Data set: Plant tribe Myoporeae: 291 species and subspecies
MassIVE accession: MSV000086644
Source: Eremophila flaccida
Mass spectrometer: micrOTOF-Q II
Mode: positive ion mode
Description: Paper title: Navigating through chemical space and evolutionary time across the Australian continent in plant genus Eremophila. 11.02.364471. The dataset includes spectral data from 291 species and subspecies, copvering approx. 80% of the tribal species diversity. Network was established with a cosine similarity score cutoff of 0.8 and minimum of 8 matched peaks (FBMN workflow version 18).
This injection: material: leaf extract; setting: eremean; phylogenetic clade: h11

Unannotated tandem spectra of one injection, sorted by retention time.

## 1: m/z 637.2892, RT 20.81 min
Strong [40-100%] | 581.238
Medium [10-40%] | 582.244
Weak [0-10%] | 393.084, 525.175, 526.189, 581.393, 583.238

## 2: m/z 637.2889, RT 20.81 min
Strong [40-100%] | 581.241
Medium [10-40%] | 525.170, 582.237
Weak [0-10%] | 337.022, 393.083

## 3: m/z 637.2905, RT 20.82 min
Strong [40-100%] | 581.240
Medium [10-40%] | 525.174, 582.237
Weak [0-10%] | 132.121, 337.050, 353.359, 393.086, 525.254, 526.167, 581.451, 583.240, 621.304

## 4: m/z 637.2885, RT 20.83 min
Strong [40-100%] | 581.238
Medium [10-40%] | 525.173, 582.241, 582.349
Weak [0-10%] | 393.082, 469.109, 583.251

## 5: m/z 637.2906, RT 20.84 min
Strong [40-100%] | 581.240, 637.299
Medium [10-40%] | 525.175, 582.238
Weak [0-10%] | 189.154, 337.039, 393.078, 526.245, 582.372, 583.251

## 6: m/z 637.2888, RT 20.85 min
Strong [40-100%] | 581.242
Medium [10-40%] | 582.241
Weak [0-10%] | 151.105, 192.158, 393.085, 469.121, 525.184, 526.173, 526.236

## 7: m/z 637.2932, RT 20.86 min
Strong [40-100%] | 581.240, 637.302
Medium [10-40%] | 582.248
Weak [0-10%] | 148.108, 393.085, 525.184, 526.179, 583.244

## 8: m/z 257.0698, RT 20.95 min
Strong [40-100%] | 131.048, 153.020
Medium [10-40%] | 103.054, 154.022
Weak [0-10%] | 107.051, 132.052, 151.034

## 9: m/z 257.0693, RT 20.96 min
Strong [40-100%] | 131.049, 153.017
Medium [10-40%] | 103.054
Weak [0-10%] | 77.037, 107.049, 124.048, 154.027

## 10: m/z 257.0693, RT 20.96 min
Strong [40-100%] | 153.019
Medium [10-40%] | 103.052, 131.049, 154.023
Weak [0-10%] | 68.997, 79.051, 91.059, 107.046, 132.048, 151.045, 255.056

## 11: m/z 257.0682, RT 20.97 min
Strong [40-100%] | 131.049, 153.018
Medium [10-40%] | 103.053
Weak [0-10%] | 79.054, 91.057, 123.040, 132.052, 133.068, 151.042, 154.021, 173.056, 179.029

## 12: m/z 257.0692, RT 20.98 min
Strong [40-100%] | 131.047, 153.017
Medium [10-40%] | 103.053
Weak [0-10%] | 79.055, 91.053, 105.070, 107.048, 131.093, 132.052, 151.038, 154.023, 173.065

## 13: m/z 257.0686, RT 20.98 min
Strong [40-100%] | 131.049, 153.017
Medium [10-40%] | 103.053
Weak [0-10%] | 79.052, 83.019, 91.052, 104.056, 107.049, 132.050, 153.078, 154.023, 173.056, 201.152, 255.084

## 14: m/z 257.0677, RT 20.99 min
Strong [40-100%] | 131.048, 153.017
Medium [10-40%] | 103.052
Weak [0-10%] | 67.039, 85.099, 107.049, 109.100, 147.079, 154.023, 173.064, 215.063

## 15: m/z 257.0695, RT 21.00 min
Strong [40-100%] | 131.047, 153.017
Medium [10-40%] | 103.056
Weak [0-10%] | 97.024, 132.051, 154.019, 179.034

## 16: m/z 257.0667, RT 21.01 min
Strong [40-100%] | 131.048, 153.018
Medium [10-40%] | 103.054
Weak [0-10%] | 79.056, 91.055, 107.046, 115.056, 151.038, 154.025

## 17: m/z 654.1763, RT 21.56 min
Strong [40-100%] | 594.163, 654.174
Medium [10-40%] | 595.180, 596.165
Weak [0-10%] | 195.119, 520.132, 595.332, 597.181, 621.147

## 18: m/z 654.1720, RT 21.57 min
Strong [40-100%] | 594.164, 595.163, 596.161
Weak [0-10%] | 507.435, 541.453, 564.162, 595.334, 597.187

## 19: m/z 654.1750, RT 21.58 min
Strong [40-100%] | 594.167, 596.170
Medium [10-40%] | 595.163, 597.161, 654.181
Weak [0-10%] | 203.101, 626.190

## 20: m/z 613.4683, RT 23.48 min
Strong [40-100%] | 261.219, 333.243, 335.257, 351.262, 595.473, 595.540
Medium [10-40%] | 81.068, 123.115, 161.133, 255.212, 257.200, 259.203, 265.212, 268.178, 281.207, 309.997, 336.270, 503.365

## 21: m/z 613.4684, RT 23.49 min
Strong [40-100%] | 109.105, 135.114, 147.118, 259.204, 261.217, 333.238, 335.260, 336.269, 337.288
Medium [10-40%] | 91.047, 133.111, 159.119, 165.204, 188.148, 207.004, 275.252, 297.267, 595.497

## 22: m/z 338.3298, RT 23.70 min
Strong [40-100%] | 69.069, 81.068, 83.085, 97.102, 111.116
Medium [10-40%] | 71.086, 86.058, 95.084, 97.064, 100.078, 109.102, 111.082, 114.095, 121.102, 123.116, 128.109, 135.119, 149.131

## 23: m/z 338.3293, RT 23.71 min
Strong [40-100%] | 69.070, 71.085, 81.069, 83.086, 95.085, 97.100, 100.075, 111.117, 114.091
Medium [10-40%] | 85.102, 86.060, 93.068, 97.065, 109.103, 121.101, 125.094, 128.107, 135.117

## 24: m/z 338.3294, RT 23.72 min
Strong [40-100%] | 69.069, 71.084, 83.086, 95.087, 97.101, 109.102, 114.090
Medium [10-40%] | 81.070, 85.100, 86.060, 97.064, 100.076, 111.079, 111.117, 121.101, 128.106, 135.117, 149.134

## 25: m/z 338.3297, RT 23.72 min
Strong [40-100%] | 69.069, 71.084, 83.085, 95.085, 97.100, 100.074, 111.080, 111.116, 114.091, 121.100, 135.116
Medium [10-40%] | 81.070, 85.101, 93.069, 97.065, 109.098, 128.106, 142.121

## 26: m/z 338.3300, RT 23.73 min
Strong [40-100%] | 69.070, 71.085, 83.085, 95.085, 97.102, 111.117
Medium [10-40%] | 81.069, 85.101, 97.064, 100.074, 107.084, 109.101, 111.081, 114.091, 121.102, 128.106, 135.116, 149.132

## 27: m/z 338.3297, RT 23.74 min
Strong [40-100%] | 69.069, 71.085, 83.085, 95.086, 97.101, 100.077, 135.117
Medium [10-40%] | 81.070, 85.101, 97.064, 109.102, 111.081, 111.117, 114.090, 121.101, 125.097, 128.105, 149.133

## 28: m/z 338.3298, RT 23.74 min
Strong [40-100%] | 69.070, 83.085, 95.085, 97.101, 114.091
Medium [10-40%] | 67.054, 71.085, 81.070, 97.065, 100.076, 109.101, 111.081, 111.116, 121.101, 128.106, 135.117, 139.110, 149.131

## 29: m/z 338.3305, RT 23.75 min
Strong [40-100%] | 69.069, 81.069, 83.085, 95.086, 97.064, 97.101, 100.075
Medium [10-40%] | 71.085, 85.100, 93.069, 107.087, 109.102, 111.080, 111.116, 114.091, 121.100, 135.118, 149.132

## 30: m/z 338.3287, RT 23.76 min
Strong [40-100%] | 69.070, 81.069, 83.085, 97.101, 100.075
Medium [10-40%] | 67.054, 71.086, 85.100, 95.086, 97.065, 107.085, 109.101, 111.081, 111.116, 114.091, 121.103, 135.116, 149.132

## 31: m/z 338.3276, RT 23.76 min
Strong [40-100%] | 69.069, 71.085, 81.069, 83.086, 95.085, 97.102, 114.092
Medium [10-40%] | 85.101, 93.071, 100.076, 107.085, 109.101, 111.082, 111.117, 121.100, 125.095, 128.105, 135.117

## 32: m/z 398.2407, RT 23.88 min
Strong [40-100%] | 398.242
Weak [0-10%] | 276.053

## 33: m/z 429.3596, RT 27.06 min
Strong [40-100%] | 165.088
Medium [10-40%] | 163.112, 191.105, 205.118, 275.204
Weak [0-10%] | 81.069, 85.105, 95.091, 109.106, 113.131, 137.092, 139.075, 166.093, 177.093, 206.105, 216.114, 219.139, 261.178

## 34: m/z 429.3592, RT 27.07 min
Strong [40-100%] | 165.092
Medium [10-40%] | 85.100, 163.108, 191.105, 205.115, 219.134
Weak [0-10%] | 71.087, 95.084, 107.093, 149.095, 164.076, 166.099, 177.091, 187.112, 233.152, 289.218, 303.234, 385.344

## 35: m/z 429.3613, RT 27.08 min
Strong [40-100%] | 165.092
Medium [10-40%] | 71.085, 85.103, 149.092, 163.113, 166.097, 177.088, 191.103, 205.118, 219.142, 233.151, 429.365
Weak [0-10%] | 164.119, 191.135, 201.132, 303.236, 317.251, 345.295

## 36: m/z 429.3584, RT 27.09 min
Strong [40-100%] | 165.091
Medium [10-40%] | 149.096, 163.109, 166.093, 177.089, 191.107, 205.124, 219.139
Weak [0-10%] | 71.085, 83.081, 85.100, 109.098, 175.109, 175.138, 201.124, 203.146, 233.149, 289.208

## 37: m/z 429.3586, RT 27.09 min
Strong [40-100%] | 165.092
Medium [10-40%] | 71.085, 85.098, 149.093, 163.109, 166.096, 191.101, 205.121, 219.137, 247.168
Weak [0-10%] | 109.101, 139.074, 177.095, 201.127, 215.136, 303.227, 373.307, 401.377

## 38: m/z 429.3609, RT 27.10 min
Strong [40-100%] | 165.090
Medium [10-40%] | 163.110, 205.123
Weak [0-10%] | 71.086, 85.104, 95.089, 149.098, 164.082, 166.092, 175.110, 177.091, 178.092, 178.119, 191.107, 233.148, 247.168, 272.231, 303.231

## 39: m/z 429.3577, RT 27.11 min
Strong [40-100%] | 165.090
Medium [10-40%] | 163.110, 166.096, 175.116, 205.124, 429.362
Weak [0-10%] | 69.071, 71.087, 81.069, 85.098, 95.087, 109.101, 149.093, 177.087, 189.122, 192.109, 203.175, 219.137

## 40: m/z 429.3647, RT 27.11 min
Strong [40-100%] | 165.092
Medium [10-40%] | 163.110, 166.095, 177.087, 191.106, 205.122, 247.167
Weak [0-10%] | 71.104, 81.071, 85.099, 149.093, 173.142, 175.106, 219.139, 261.178, 289.215, 303.228, 373.305
